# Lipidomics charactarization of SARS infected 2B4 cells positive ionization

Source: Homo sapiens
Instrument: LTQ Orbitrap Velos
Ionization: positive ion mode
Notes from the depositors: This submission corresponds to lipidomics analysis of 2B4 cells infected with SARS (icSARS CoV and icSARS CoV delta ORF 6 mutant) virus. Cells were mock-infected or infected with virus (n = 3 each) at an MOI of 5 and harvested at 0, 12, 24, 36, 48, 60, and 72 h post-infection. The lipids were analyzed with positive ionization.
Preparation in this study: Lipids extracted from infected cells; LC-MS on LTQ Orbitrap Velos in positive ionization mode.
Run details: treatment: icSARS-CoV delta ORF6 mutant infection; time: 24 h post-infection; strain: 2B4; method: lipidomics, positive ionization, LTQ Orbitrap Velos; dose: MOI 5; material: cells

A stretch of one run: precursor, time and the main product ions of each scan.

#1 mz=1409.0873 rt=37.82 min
mass | RA
676.4464 | 0.02
677.5858 | 0.01
685.6603 | 0.02
703.6096 | 0.62
704.6660 | 0.02
705.6616 | 0.03
706.5695 | 0.76
707.7080 | 0.02
717.5991 | 0.03
720.6295 | 0.07
732.7284 | 0.02
733.6534 | 0.03
809.6919 | 0.02
830.6232 | 0.02
886.7986 | 0.02
889.6276 | 1.00
890.5636 | 0.02
1350.0386 | 0.02

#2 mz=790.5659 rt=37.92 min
mass | RA
184.0305 | 0.67
506.3710 | 0.02
524.3358 | 0.07
591.6483 | 0.01
605.5927 | 1.00
606.7751 | 0.01
649.5450 | 0.11

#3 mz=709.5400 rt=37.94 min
mass | RA
124.9987 | 0.02
184.0718 | 1.00
185.0754 | 0.36
186.0761 | 0.30
187.0796 | 0.04

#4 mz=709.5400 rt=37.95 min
mass | RA
184.0329 | 1.00
185.0264 | 0.47
186.0361 | 0.36
187.0340 | 0.06
625.4373 | 0.05
653.5334 | 0.01
691.6140 | 0.02
692.5756 | 0.02

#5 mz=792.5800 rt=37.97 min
mass | RA
184.0336 | 1.00
184.9865 | 0.12
186.0527 | 0.03
524.3566 | 0.01
525.3503 | 0.03
526.3397 | 0.02
605.6240 | 0.04
606.6126 | 0.05
607.6110 | 0.30
609.6267 | 0.01
623.5460 | 0.05
650.6115 | 0.01
651.5739 | 0.08
733.5475 | 0.04
774.6724 | 0.03

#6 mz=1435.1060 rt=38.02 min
mass | RA
685.6252 | 0.02
703.5656 | 0.64
704.2474 | 0.02
717.6788 | 0.04
729.5433 | 0.01
732.5571 | 0.72
733.3645 | 0.03
746.5887 | 0.09
835.7201 | 0.02
915.6447 | 1.00
916.8894 | 0.01
1376.1572 | 0.02

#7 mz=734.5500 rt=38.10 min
mass | RA
184.0446 | 1.00
185.0312 | 0.34
186.0527 | 0.14

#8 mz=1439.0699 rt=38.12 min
mass | RA
706.5668 | 0.95
707.5750 | 0.89
708.7189 | 0.01
720.6154 | 0.16
721.5567 | 0.12
732.5857 | 0.93
733.5880 | 1.00
734.5861 | 0.02
746.6226 | 0.14
747.6132 | 0.16
791.7041 | 0.01
792.7642 | 0.02
856.6051 | 0.01
889.6228 | 0.04
890.6982 | 0.06
915.6234 | 0.06
916.7488 | 0.06
1380.1010 | 0.12

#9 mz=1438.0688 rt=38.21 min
mass | RA
704.6555 | 0.02
705.6293 | 0.02
706.5853 | 0.94
707.5569 | 0.02
720.6056 | 0.12
732.6089 | 1.00
733.7394 | 0.03
734.5768 | 0.02
746.6039 | 0.15
856.6584 | 0.01
889.6315 | 0.05
915.6770 | 0.06
916.6571 | 0.01
917.6262 | 0.02
918.6987 | 0.01
1379.0684 | 0.06

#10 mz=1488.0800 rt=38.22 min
mass | RA
704.6461 | 0.02
705.7194 | 0.02
706.5867 | 0.73
720.5836 | 0.12
730.6522 | 0.03
732.5916 | 0.06
756.5798 | 0.07
758.6523 | 0.03
782.6238 | 1.00
783.6302 | 0.04
784.6981 | 0.02
796.7018 | 0.15
889.7417 | 0.04
965.6691 | 0.07
966.7661 | 0.02
967.7051 | 0.03
968.7640 | 0.02
1429.1810 | 0.06

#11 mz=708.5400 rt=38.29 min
mass | RA
184.0221 | 1.00
185.0218 | 0.32
186.0069 | 0.14
652.4796 | 0.02

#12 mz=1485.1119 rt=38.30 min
mass | RA
685.6910 | 0.02
702.6659 | 0.02
703.6356 | 0.52
717.6292 | 0.03
732.6767 | 0.04
733.6042 | 0.03
752.7330 | 0.04
753.7055 | 0.04
782.6301 | 0.76
783.5272 | 0.02
796.6368 | 0.11
885.8364 | 0.02
886.7426 | 0.01
965.6954 | 1.00
966.7418 | 0.02
1426.1510 | 0.02
